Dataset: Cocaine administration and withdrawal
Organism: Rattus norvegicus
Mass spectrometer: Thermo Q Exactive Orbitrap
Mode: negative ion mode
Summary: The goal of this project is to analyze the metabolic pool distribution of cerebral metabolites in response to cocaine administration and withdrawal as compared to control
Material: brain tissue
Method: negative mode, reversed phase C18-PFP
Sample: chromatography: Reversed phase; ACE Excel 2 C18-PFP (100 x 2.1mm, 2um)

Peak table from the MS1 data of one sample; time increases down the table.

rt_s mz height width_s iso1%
336 685.2 1.4e4 5 -
336 684.5 1.3e4 4 -
336 221.1 9.5e3 3 -
336 231.4 8.7e3 3 -
336 587.6 7.6e3 4 -
336 887.2 7.5e3 11 -
336 431.7 6.8e3 5 -
336 388.2 5.9e3 4 -
336 914.5 5.7e3 6 -
336 563.5 2.9e4 3 -
336 687.3 2.7e4 3 -
336 728.6 2.7e4 2 69
336 655.3 2.4e4 2 -
336 381.3 2.2e4 4 -
336 374.6 2.1e4 2 -
336 651.1 2.1e4 5 -
336 631.5 2.1e4 6 -
336 686.7 1.8e4 4 -
336 846.4 1.8e4 2 -
336 772.2 1.7e4 3 -
336 352.3 1.5e4 3 -
336 663.7 1.5e4 8 -
336 610.9 1.4e4 2 -
336 512.6 1.3e4 3 -
336 377.3 1.3e4 3 -
336 924.5 1.2e4 4 -
336 291.2 9.5e3 2 -
336 707.4 8.6e3 3 -
336 465.5 7.8e3 4 -
336 529.5 7.7e3 3 -
336 748.2 6.7e3 2 -
336 971.1 6.4e3 3 -
336 744.6 2.5e4 4 -
336 699.4 2.5e4 3 -
336 730.4 2.4e4 2 44
336 946.2 1.6e4 2 -
336 608.4 1.5e4 3 -
336 680.4 1.5e4 4 -
336 897.5 1.5e4 4 -
336 898.3 1.4e4 6 -
336 791.8 1.4e4 3 -
336 101.0 1.3e4 2 -
336 900.9 1.2e4 4 -
336 916.1 1.2e4 2 -
336 526.6 8.7e3 3 -
336 464.4 7.1e3 2 -
336 667.8 6.3e3 3 -
336 385.4 5.6e3 4 -
337 381.1 3.9e4 3 -
337 347.4 3.0e4 8 -
337 493.5 2.0e4 3 -
337 327.3 1.6e4 7 -
337 579.6 1.5e4 4 -
337 592.7 1.5e4 10 -
337 692.8 1.5e4 5 -
337 619.7 1.3e4 2 -
337 396.8 1.2e4 5 -
337 927.5 1.0e4 3 -
337 524.4 8.1e3 8 -
337 742.1 7.2e3 2 -
337 611.5 6.6e3 5 -
337 573.2 5.9e3 3 -
337 578.1 2.0e4 4 -
337 481.5 1.7e4 2 -
337 892.2 1.3e4 3 -
337 681.5 1.1e4 2 -
337 857.4 1.0e4 3 -
337 643.8 9.6e3 4 -
337 633.2 9.5e3 6 -
337 578.7 9.2e3 7 -
337 375.1 9.1e3 3 -
337 649.7 7.4e3 3 -
337 825.8 6.3e3 3 -
337 948.0 6.1e3 3 -
338 591.8 2.3e4 3 -
338 676.4 1.5e4 2 -
338 631.9 1.4e4 3 -
338 368.5 1.4e4 4 -
338 562.6 9.3e3 5 -
338 316.2 8.7e3 2 -
338 143.1 8.6e3 9 -
338 267.4 8.0e3 2 -
338 558.6 8.0e3 5 -
338 668.3 7.7e3 3 -
338 705.7 6.7e3 10 -
338 651.5 5.9e3 2 -
338 656.5 3.4e4 3 -
338 423.4 1.2e4 4 -
338 685.6 1.0e4 6 -
338 641.2 9.7e3 2 -
338 395.2 9.5e3 2 -
338 678.8 6.6e3 3 -
338 849.4 5.8e3 7 -
338 359.4 3.9e4 3 -
338 219.2 2.5e4 3 -
338 844.4 1.4e4 6 -
338 918.7 1.3e4 5 -
338 324.7 1.2e4 3 -
338 399.7 1.0e4 2 -
338 691.3 8.9e3 3 -
